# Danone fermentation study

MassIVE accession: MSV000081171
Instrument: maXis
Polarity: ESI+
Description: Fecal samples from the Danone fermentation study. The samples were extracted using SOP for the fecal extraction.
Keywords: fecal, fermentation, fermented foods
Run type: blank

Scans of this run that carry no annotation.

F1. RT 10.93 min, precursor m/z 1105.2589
226.9491 [100] 288.9411 [9] 352.8924 [10] 362.9244 [12] 430.9158 [22] 498.9073 [20] 702.8511 [10] 770.8655 [11] 906.8050 [9] 1105.2460 [42].

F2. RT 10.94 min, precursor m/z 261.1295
90.9757 [3] 91.9791 [1] 116.9725 [1] 123.0482 [1] 151.1120 [1] 190.9758 [1] 217.0201 [1] 217.0579 [1] 245.1545 [2] 261.1296 [100].

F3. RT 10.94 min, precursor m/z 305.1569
91.0565 [6] 136.1104 [2] 152.0888 [2] 170.0260 [2] 206.1192 [2] 212.2135 [2] 212.2379 [6] 250.8182 [3] 303.0814 [4] 305.1569 [100].

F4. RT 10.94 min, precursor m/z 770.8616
158.9645 [26] 226.9512 [100] 362.9256 [26] 430.9142 [34] 498.9048 [26] 566.8837 [22] 634.8753 [9] 744.4916 [8] 744.8267 [13] 745.5063 [7].

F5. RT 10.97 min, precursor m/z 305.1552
86.0005 [2] 91.0526 [3] 150.9339 [2] 168.0347 [2] 212.2381 [6] 218.9175 [1] 239.0951 [1] 303.1376 [3] 303.1951 [2] 305.1563 [100].

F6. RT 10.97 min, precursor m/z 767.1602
101.0706 [16] 158.9625 [21] 226.9508 [100] 362.9249 [13] 498.8992 [16] 566.8924 [11] 744.1711 [12] 744.4987 [13] 744.8287 [15] 745.1752 [14].

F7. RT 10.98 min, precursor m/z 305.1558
91.0482 [1] 212.2349 [5] 213.2387 [2] 284.3008 [2] 290.1439 [1] 303.1369 [7] 303.2122 [2] 305.1570 [100].

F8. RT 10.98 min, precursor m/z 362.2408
87.8610 [3] 90.9762 [65] 135.0814 [3] 158.9629 [46] 163.0651 [3] 226.9502 [83] 227.9462 [3] 360.3591 [3] 362.2410 [100].

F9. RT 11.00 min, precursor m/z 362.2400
90.9758 [40] 158.9631 [32] 159.9671 [2] 226.9172 [3] 226.9497 [49] 227.9529 [3] 359.9378 [2] 360.3604 [4] 362.2404 [100].

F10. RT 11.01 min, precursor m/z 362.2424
90.9769 [14] 108.9880 [2] 158.9632 [19] 226.9516 [32] 348.6956 [1] 360.3527 [1] 362.2414 [100].

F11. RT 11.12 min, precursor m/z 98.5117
86.0102 [6] 87.0044 [54] 88.0053 [8] 88.9981 [3] 90.0095 [4] 90.9467 [14] 95.0108 [5] 96.0091 [100] 97.0099 [34].

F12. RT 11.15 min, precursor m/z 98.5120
86.0043 [4] 87.0045 [77] 88.0035 [4] 90.9483 [6] 95.0110 [4] 96.0091 [100] 97.0105 [13].

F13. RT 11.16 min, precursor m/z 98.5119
87.0036 [71] 88.9512 [5] 90.9470 [10] 95.0102 [5] 96.0091 [100] 97.0086 [14].

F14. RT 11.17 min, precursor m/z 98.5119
87.0043 [58] 88.9520 [4] 90.9470 [9] 96.0097 [100] 97.0107 [11].

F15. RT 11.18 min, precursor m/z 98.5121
87.0042 [74] 88.9503 [3] 90.9444 [7] 96.0093 [100] 97.0090 [12].

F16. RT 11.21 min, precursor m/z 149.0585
103.9586 [10] 105.0320 [17] 126.9593 [8] 126.9778 [8] 135.1037 [70] 140.9279 [8] 140.9472 [16] 144.9810 [24] 146.9698 [7] 149.0594 [100].

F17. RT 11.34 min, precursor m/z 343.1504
105.0335 [13] 163.0744 [100] 164.0811 [11] 305.3440 [4] 307.8518 [5] 311.2004 [5] 318.3938 [5] 318.8452 [6] 320.8909 [6] 326.3596 [5].

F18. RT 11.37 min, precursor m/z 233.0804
170.9136 [9] 184.9340 [15] 188.9165 [17] 193.9322 [28] 209.0197 [13] 209.0612 [18] 209.9374 [9] 211.9408 [38] 228.9602 [28] 233.0777 [100].

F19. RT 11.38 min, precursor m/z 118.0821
76.9323 [100] 87.0050 [47] 90.9462 [36] 94.9432 [36] 97.9906 [29] 104.9383 [34] 108.9568 [39] 112.9813 [32].

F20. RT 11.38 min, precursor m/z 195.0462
135.0424 [20] 170.9139 [23] 170.9741 [22] 172.9526 [27] 178.9895 [19] 188.8885 [23] 188.9255 [100] 189.9426 [18] 190.9349 [22] 190.9991 [19].

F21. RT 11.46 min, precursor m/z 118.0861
116.9731 [15] 117.1023 [4] 117.9288 [5] 117.9588 [4] 118.0855 [100].

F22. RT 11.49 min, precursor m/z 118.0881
76.9092 [7] 76.9348 [14] 94.9453 [7] 96.0108 [5] 103.9567 [4] 112.9564 [6] 113.9640 [8] 118.0860 [100].

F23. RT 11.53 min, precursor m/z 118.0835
76.9322 [7] 90.9483 [8] 94.9409 [7] 100.1157 [13] 113.9639 [5] 118.0852 [100].

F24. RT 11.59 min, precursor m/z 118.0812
76.9347 [100] 94.9438 [91] 96.0069 [74] 105.0135 [82] 113.9632 [65].

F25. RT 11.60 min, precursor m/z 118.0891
76.9337 [4] 85.9438 [5] 118.0863 [100].

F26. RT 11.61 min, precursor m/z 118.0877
76.9343 [7] 85.9420 [4] 90.9033 [3] 90.9448 [5] 94.9439 [6] 99.9479 [3] 112.9541 [4] 113.9652 [4] 118.0848 [100].

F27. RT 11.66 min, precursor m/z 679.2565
234.9409 [5] 337.1071 [47] 338.1062 [12] 339.1093 [5] 365.0905 [5] 365.1331 [100] 366.1369 [26] 542.8887 [5] 607.3090 [5] 634.8120 [5].

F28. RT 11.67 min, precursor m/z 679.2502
113.9039 [9] 337.0537 [8] 337.1046 [71] 338.1056 [17] 339.1065 [13] 365.1358 [100] 366.1393 [30] 494.6549 [8] 617.4971 [9] 644.2879 [8].

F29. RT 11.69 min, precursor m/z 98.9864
77.9977 [7] 87.0036 [36] 90.9457 [4] 96.0085 [29] 97.0081 [6] 98.9837 [100].

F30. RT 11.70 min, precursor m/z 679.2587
163.0805 [9] 306.0442 [8] 337.1080 [28] 339.1177 [8] 353.2001 [8] 365.1357 [100] 366.1404 [29] 366.2083 [9] 539.1451 [9] 545.7231 [9].
